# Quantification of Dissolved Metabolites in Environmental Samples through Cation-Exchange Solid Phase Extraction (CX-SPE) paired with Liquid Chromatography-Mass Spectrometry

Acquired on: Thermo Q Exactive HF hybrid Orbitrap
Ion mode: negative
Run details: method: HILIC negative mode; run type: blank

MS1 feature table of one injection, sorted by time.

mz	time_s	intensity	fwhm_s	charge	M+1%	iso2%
242.105	417	4.4e4	62	-	-	-
155.035	417	4.4e4	37	-	-	-
116.034	417	4.3e4	37	-	-	-
232.084	417	4.2e4	12	-	-	-
149.083	417	4.1e4	21	-	-	-
99.044	417	4.1e4	24	-	-	-
192.089	417	4.0e4	7	-	-	-
147.056	417	3.9e4	6	-	-	-
218.068	417	3.8e4	7	-	-	-
215.093	417	3.8e4	52	-	-	-
226.073	417	3.5e4	17	-	-	-
135.038	417	3.5e4	22	-	-	-
217.073	417	3.5e4	8	-	-	-
139.975	417	3.4e4	16	-	-	-
203.057	417	3.4e4	15	-	-	-
112.014	419	3.5e4	34	-	-	-
94.931	419	4.3e4	11	-	-	-
124.051	420	2.1e5	22	-	-	-
122.035	420	2.0e5	30	-	-	-
227.062	420	4.1e4	7	-	-	-
141.000	421	1.4e5	33	-	-	-
185.154	421	4.3e4	33	-	-	-
61.998	422	6.5e4	26	-	-	-
310.130	423	5.4e4	10	-	-	-
119.034	424	8.9e4	42	-	-	-
116.958	424	4.6e4	26	-	-	-
214.080	425	2.3e5	31	-	-	-
239.140	425	1.3e5	451	-	-	-
157.086	425	4.2e4	13	-	-	-
393.010	425	3.8e4	152	-	-	-
116.933	426	1.3e5	104	-	-	-
131.083	426	1.3e5	17	-	-	-
95.984	426	3.8e4	10	-	-	-
503.208	426	3.3e4	15	-	-	-
61.001	427	2.2e5	6	-	-	-
61.017	427	1.2e5	13	-	-	-
68.024	427	4.4e4	8	-	-	-
312.012	429	6.2e4	42	-	-	-
193.050	429	5.3e4	13	-	-	-
137.024	429	5.1e4	10	-	-	-
149.060	429	3.6e4	11	-	-	-
212.130	430	7.2e4	10	-	-	-
237.089	430	4.3e4	5	-	-	-
285.271	430	3.7e4	13	-	-	-
115.075	431	1.2e5	7	-	-	-
215.093	431	3.5e4	36	-	-	-
94.997	431	3.4e4	13	-	-	-
207.050	432	3.9e4	42	-	-	-
406.903	433	3.6e4	8	-	-	-
227.058	434	8.7e4	21	-	-	-
94.963	434	4.3e4	15	-	-	-
119.946	434	4.3e4	51	-	-	-
108.995	434	3.7e4	47	-	-	-
176.057	434	3.5e4	15	-	-	-
199.073	434	3.4e4	9	-	-	-
193.073	435	5.1e4	11	-	-	-
170.082	435	3.6e4	30	-	-	-
229.072	435	3.6e4	23	-	-	-
419.187	436	3.9e4	12	-	-	-
167.053	437	1.4e5	29	-	-	-
243.088	438	4.4e4	86	-	-	-
146.965	439	1.1e5	47	-	-	-
212.132	441	7.3e4	63	-	-	-
228.089	441	4.8e4	18	-	-	-
247.061	441	3.7e4	22	-	-	-
201.113	441	3.3e4	20	-	-	-
61.027	442	7.4e4	9	-	-	-
162.959	442	6.9e4	52	-	-	-
228.070	442	5.8e4	35	-	-	-
300.980	442	4.7e4	7	-	-	-
94.004	442	4.0e4	6	-	-	-
126.904	442	3.5e4	27	-	-	-
124.051	443	1.9e5	7	-	-	-
168.058	443	1.4e5	227	-	-	-
188.057	443	4.5e4	10	-	-	-
108.019	444	1.3e5	6	-	-	-
115.075	444	1.2e5	19	-	-	-
155.946	444	8.8e4	33	-	-	-
76.987	444	8.6e4	8	-	-	-
104.024	444	6.3e4	7	-	-	-
148.062	444	4.5e4	9	-	-	-
94.040	444	4.4e4	7	-	-	-
406.903	444	4.3e4	7	-	-	-
146.054	444	4.0e4	20	-	-	-
292.892	444	4.0e4	20	-	-	-
200.057	444	3.8e4	7	-	-	-
115.050	444	3.8e4	7	-	-	-
230.105	444	3.3e4	15	-	-	-
339.905	445	8.3e4	46	-	-	-
200.173	445	4.2e4	20	-	-	-
234.922	445	3.9e4	33	-	-	-
158.046	446	4.8e4	18	-	-	-
113.060	446	4.0e4	16	-	-	-
180.077	446	3.9e4	9	-	-	-
162.030	446	3.9e4	12	-	-	-
237.089	447	4.2e4	8	-	-	-
210.932	448	1.5e5	55	-	-	-
123.901	448	9.7e4	55	-	-	-
288.909	448	8.3e4	41	-	-	-
286.912	448	1.7e5	41	-	-	-
346.872	448	6.9e4	6	-	-	-
174.961	448	3.5e4	25	-	-	-
79.956	449	2.2e5	54	-	-	-
61.998	449	6.1e4	9	-	-	-
156.944	449	5.7e4	42	-	-	-
233.924	449	4.4e4	39	-	-	-
259.936	449	4.1e4	29	-	-	-
136.936	449	3.8e4	22	-	-	-
144.975	450	5.9e4	12	-	-	-
300.980	450	4.1e4	4	-	-	-
164.035	451	6.8e4	75	-	-	-
560.876	451	4.9e4	14	-	-	-
158.016	452	3.3e4	9	-	-	-
195.051	453	5.9e4	23	-	-	-
174.954	454	1.3e5	47	-	-	-
95.984	454	5.2e4	8	-	-	-
287.912	454	3.9e4	9	-	-	-
122.035	455	1.3e5	10	-	-	-
102.055	455	1.3e5	54	-	-	-
209.934	455	4.4e4	49	-	-	-
93.972	455	4.4e4	13	-	-	-
179.057	455	3.4e4	7	-	-	-
173.957	456	1.9e5	45	-	-	-
337.907	456	1.4e5	85	-	-	-
257.939	456	9.9e4	25	-	-	-
178.996	456	7.0e4	14	-	-	-
79.956	457	2.0e5	12	-	-	-
194.940	457	6.7e4	66	-	-	-
348.870	457	4.5e4	32	-	-	-
227.050	457	4.2e4	4	-	-	-
118.050	458	5.1e4	62	-	-	-
471.943	459	7.5e4	12	-	-	-
166.957	459	7.0e4	54	-	-	-
165.894	459	5.2e4	4	-	-	-
285.271	459	3.4e4	11	-	-	-
163.896	460	6.0e4	5	-	-	-
259.732	461	7.0e4	5	-	-	-
257.734	461	6.8e4	5	-	-	-
255.882	462	1.4e5	22	-	-	-
115.075	462	1.4e5	296	-	-	-
408.840	462	6.1e4	4	-	-	-
312.852	462	4.8e4	4	-	-	-
314.849	462	4.2e4	4	-	-	-
124.051	463	1.9e5	19	-	-	-
104.024	463	6.3e4	9	-	-	-
167.053	464	1.6e5	6	-	-	-
212.236	464	3.9e4	11	-	-	-
312.172	464	3.7e4	14	-	-	-
216.089	465	2.3e5	5	-	-	-
133.040	465	2.3e5	9	-	-	-
189.078	465	2.3e5	6	-	-	-
108.056	465	2.2e5	7	-	-	-
187.062	465	2.1e5	5	-	-	-
161.046	465	2.0e5	4	-	-	-
135.067	465	1.9e5	5	-	-	-
185.083	465	1.9e5	5	-	-	-
149.046	465	1.9e5	22	-	-	-
210.078	465	1.9e5	6	-	-	-
61.017	465	1.8e5	6	-	-	-
160.051	465	1.8e5	12	-	-	-
161.083	465	1.8e5	5	-	-	-
202.073	465	1.7e5	11	-	-	-
190.073	465	1.7e5	13	-	-	-
174.067	465	1.7e5	6	-	-	-
183.067	465	1.6e5	4	-	-	-
225.089	465	1.6e5	5	-	-	-
228.089	465	1.6e5	7	-	-	-
156.056	465	1.6e5	5	-	-	-
89.013	465	1.5e5	9	-	-	-
146.035	465	1.5e5	6	-	-	-
211.074	465	1.4e5	7	-	-	-
135.055	465	1.4e5	13	-	-	-
158.072	465	1.3e5	7	-	-	-
203.093	465	1.2e5	7	-	-	-
179.057	465	1.2e5	4	-	-	-
237.090	465	1.2e5	4	-	-	-
160.062	465	1.2e5	6	-	-	-
239.106	465	1.1e5	6	-	-	-
174.078	465	1.0e5	5	-	-	-
169.052	465	9.6e4	6	-	-	-
204.089	465	9.3e4	6	-	-	-
188.057	465	9.1e4	8	-	-	-
117.045	465	8.9e4	6	-	-	-
122.071	465	8.6e4	6	-	-	-
240.089	465	8.3e4	6	-	-	-
188.093	465	7.9e4	5	-	-	-
164.082	465	7.5e4	9	-	-	-
151.062	465	7.5e4	11	-	-	-
135.030	465	7.2e4	11	-	-	-
142.040	465	7.2e4	9	-	-	-
193.073	465	7.1e4	7	-	-	-
123.067	465	6.9e4	9	-	-	-
199.073	465	6.7e4	7	-	-	-
230.105	465	6.3e4	6	-	-	-
92.032	465	5.5e4	11	-	-	-
148.062	465	5.2e4	6	-	-	-
117.018	465	4.5e4	26	-	-	-
224.763	466	2.4e5	15	-	-	-
61.116	466	2.0e5	14	-	-	-
78.881	466	7.0e4	10	-	-	-
146.054	466	6.9e4	5	-	-	-
78.931	466	6.7e4	6	-	-	-
390.822	466	6.4e4	15	-	-	-
166.014	466	4.7e4	78	-	-	-
93.008	467	1.8e5	6	-	-	-
299.686	467	1.4e5	16	-	-	-
269.961	467	1.2e5	16	-	-	-
267.963	467	1.1e5	18	-	-	-
167.851	467	8.0e4	19	-	-	-
64.000	467	7.6e4	50	-	-	-
61.027	468	9.6e4	19	-	-	-
392.820	468	9.5e4	15	-	-	-
227.050	468	7.3e4	7	-	-	-
354.878	469	2.0e5	12	-	-	-
256.879	469	9.0e4	22	-	-	-
79.029	469	6.6e4	11	-	-	-
307.678	469	6.5e4	13	-	-	-
78.955	469	6.4e4	11	-	-	-
300.980	469	4.5e4	24	-	-	-
158.844	470	2.4e5	11	-	-	-
376.867	470	1.4e5	10	-	-	-
358.856	470	7.5e4	11	-	-	-
205.901	470	5.7e4	8	-	-	-
215.056	470	5.0e4	18	-	-	-
162.840	471	2.3e5	11	-	-	-
180.842	471	2.2e5	10	-	-	-
253.884	471	1.4e5	20	-	-	-
220.767	471	1.2e5	15	-	-	-
120.908	471	9.8e4	12	-	-	-
227.047	471	8.6e4	9	-	-	-
375.870	471	5.7e4	8	-	-	-
393.913	471	5.6e4	10	-	-	-
138.066	472	2.3e5	15	-	-	-
108.019	472	1.7e5	7	-	-	-
125.035	472	1.6e5	7	-	-	-
374.869	472	1.3e5	8	-	-	-
96.911	472	1.3e5	7	-	-	-
118.910	472	1.1e5	9	-	-	-
191.094	472	8.9e4	13	-	-	-
95.060	472	6.6e4	14	-	-	-
116.034	472	4.2e4	20	-	-	-
178.844	473	2.0e5	10	-	-	-
80.929	473	1.5e5	10	-	-	-
69.008	473	1.4e5	8	-	-	-
78.930	473	1.4e5	10	-	-	-
94.913	473	8.2e4	10	-	-	-
176.904	473	7.7e4	8	-	-	-
226.761	473	7.3e4	11	-	-	-
94.004	473	6.7e4	10	-	-	-
195.051	473	6.6e4	7	-	-	-
337.331	473	4.6e4	11	-	-	-
61.036	473	7.0e4	51	-	-	-
174.906	473	5.8e4	15	-	-	-
360.872	474	2.0e5	12	-	-	-
471.943	474	7.7e4	29	-	-	-
61.009	474	4.8e4	17	-	-	-
169.849	475	1.0e5	18	-	-	-
324.837	475	8.0e4	13	-	-	-
320.841	475	7.9e4	9	-	-	-
206.163	475	7.0e4	27	-	-	-
322.839	476	1.9e5	11	-	-	-
408.839	477	7.6e4	4	-	-	-
233.155	477	4.0e4	23	-	-	-
94.040	477	3.8e4	25	-	-	-
171.847	477	3.7e4	7	-	-	-
141.001	478	1.4e5	33	-	-	-
117.045	478	5.8e4	5	-	-	-
146.024	478	5.6e4	29	-	-	-
334.857	478	5.5e4	6	-	-	-
155.035	478	3.8e4	17	-	-	-
227.044	479	6.4e4	7	-	-	-
257.734	479	6.3e4	7	-	-	-
259.732	479	6.3e4	7	-	-	-
378.146	479	5.3e4	31	-	-	-
61.017	480	1.5e5	9	-	-	-
178.815	480	7.8e4	7	-	-	-
163.896	480	5.9e4	9	-	-	-
165.894	480	5.8e4	7	-	-	-
68.024	480	5.0e4	8	-	-	-
107.037	480	4.6e4	7	-	-	-
176.082	480	4.0e4	16	-	-	-
178.062	480	4.0e4	7	-	-	-
243.088	481	4.4e4	58	-	-	-
122.967	482	1.6e5	145	-	-	-
200.173	482	3.8e4	5	-	-	-
167.053	483	1.5e5	26	-	-	-
119.034	483	6.8e4	12	-	-	-
176.817	483	3.7e4	12	-	-	-
61.004	484	5.7e4	16	-	-	-
171.102	484	3.4e4	23	-	-	-
137.046	485	4.0e4	26	-	-	-
159.030	485	3.6e4	16	-	-	-
226.010	485	3.5e4	5	-	-	-
61.001	486	2.0e5	7	-	-	-
560.876	486	4.3e4	36	-	-	-
170.082	486	3.6e4	19	-	-	-
113.060	486	3.4e4	8	-	-	-
66.009	487	2.4e5	5	-	-	-
61.116	487	1.5e5	19	-	-	-
141.000	487	1.4e5	26	-	-	-
76.003	487	6.1e4	14	-	-	-
104.024	487	5.4e4	10	-	-	-
79.029	487	4.2e4	14	-	-	-
61.028	487	4.1e4	9	-	-	-
94.004	487	3.9e4	9	-	-	-
95.984	487	3.7e4	12	-	-	-
176.046	487	3.4e4	9	-	-	-
149.054	487	3.3e4	6	-	-	-
114.935	488	2.3e5	22	-	-	-
122.035	488	1.8e5	9	-	-	-
151.062	488	4.6e4	16	-	-	-
238.128	488	4.4e4	41	-	-	-
115.050	488	4.2e4	24	-	-	-
193.073	488	4.0e4	12	-	-	-
84.044	488	3.4e4	14	-	-	-
473.283	489	5.4e4	22	-	-	-
136.936	489	5.1e4	18	-	-	-
151.051	489	4.4e4	29	-	-	-
215.056	489	3.7e4	9	-	-	-
241.085	489	3.5e4	8	-	-	-
176.057	489	3.5e4	8	-	-	-
227.041	490	5.5e4	19	-	-	-
157.086	490	5.3e4	38	-	-	-
174.067	491	5.9e4	23	-	-	-
300.980	491	5.1e4	13	-	-	-
366.035	491	4.2e4	32	-	-	-
132.019	491	3.8e4	7	-	-	-
94.931	491	3.6e4	10	-	-	-
147.056	491	3.3e4	8	-	-	-
123.067	491	4.3e4	28	-	-	-
212.130	492	5.7e4	8	-	-	-
158.126	492	4.3e4	52	-	-	-
272.019	494	1.4e5	49	-	-	-
82.960	494	3.5e4	17	-	-	-
214.080	495	2.4e5	26	1	11	-
188.939	495	6.3e4	48	-	-	-
164.035	495	6.0e4	37	-	-	-
94.997	495	4.9e4	9	-	-	-
170.101	495	4.2e4	29	-	-	-
221.154	495	3.4e4	23	-	-	-
235.953	496	1.3e5	49	-	-	-
227.093	496	1.0e5	43	-	-	-
339.905	496	6.9e4	29	-	-	-
125.899	496	4.8e4	34	-	-	-
116.958	497	4.3e4	27	-	-	-
93.972	497	3.6e4	17	-	-	-
61.116	498	1.3e5	4	-	-	-
123.901	498	1.0e5	26	-	-	-
140.985	498	7.7e4	62	-	-	-
95.984	498	5.7e4	7	-	-	-
258.921	499	4.8e4	7	-	-	-
172.992	499	4.3e4	15	-	-	-
379.138	499	4.2e4	24	-	-	-
158.016	499	3.5e4	24	-	-	-
355.098	500	1.1e5	47	-	-	-
146.035	500	1.1e5	7	-	-	-
199.073	500	5.9e4	14	-	-	-
237.090	500	5.9e4	13	-	-	-
176.082	500	5.8e4	10	-	-	-
227.105	500	5.3e4	7	-	-	-
115.029	500	4.8e4	27	-	-	-
211.074	500	4.6e4	16	-	-	-
172.070	500	4.5e4	8	-	-	-
182.047	500	4.4e4	11	-	-	-
177.041	500	4.2e4	11	-	-	-
159.030	500	3.6e4	10	-	-	-
155.035	500	3.6e4	10	-	-	-
158.054	500	3.5e4	7	-	-	-
131.043	500	3.4e4	10	-	-	-
124.001	500	3.3e4	24	-	-	-
175.062	501	2.4e5	10	-	-	-
144.056	501	2.2e5	7	-	-	-
66.009	501	2.0e5	9	-	-	-
177.078	501	1.9e5	10	-	-	-
90.009	501	1.7e5	7	-	-	-
108.056	501	1.7e5	9	-	-	-
108.019	501	1.6e5	8	-	-	-
134.071	501	1.6e5	7	-	-	-
135.055	501	1.2e5	5	-	-	-
202.073	501	1.2e5	8	-	-	-
89.013	501	1.2e5	7	-	-	-
162.078	501	1.1e5	8	-	-	-
76.987	501	8.9e4	6	-	-	-
84.019	501	8.7e4	6	-	-	-
98.035	501	8.1e4	6	-	-	-
92.032	501	7.7e4	7	-	-	-
156.056	501	7.1e4	11	-	-	-
109.051	501	6.3e4	6	-	-	-
241.085	501	5.9e4	4	-	-	-
242.104	501	5.5e4	8	-	-	-
95.060	501	5.4e4	29	-	-	-
146.054	501	4.8e4	24	-	-	-
132.019	501	4.7e4	8	-	-	-
158.035	501	4.7e4	10	-	-	-
126.030	501	4.0e4	13	-	-	-
199.062	501	3.9e4	23	-	-	-
234.042	501	3.9e4	22	-	-	-
230.105	501	3.9e4	16	-	-	-
200.057	501	3.8e4	30	-	-	-
203.057	501	3.8e4	5	-	-	-
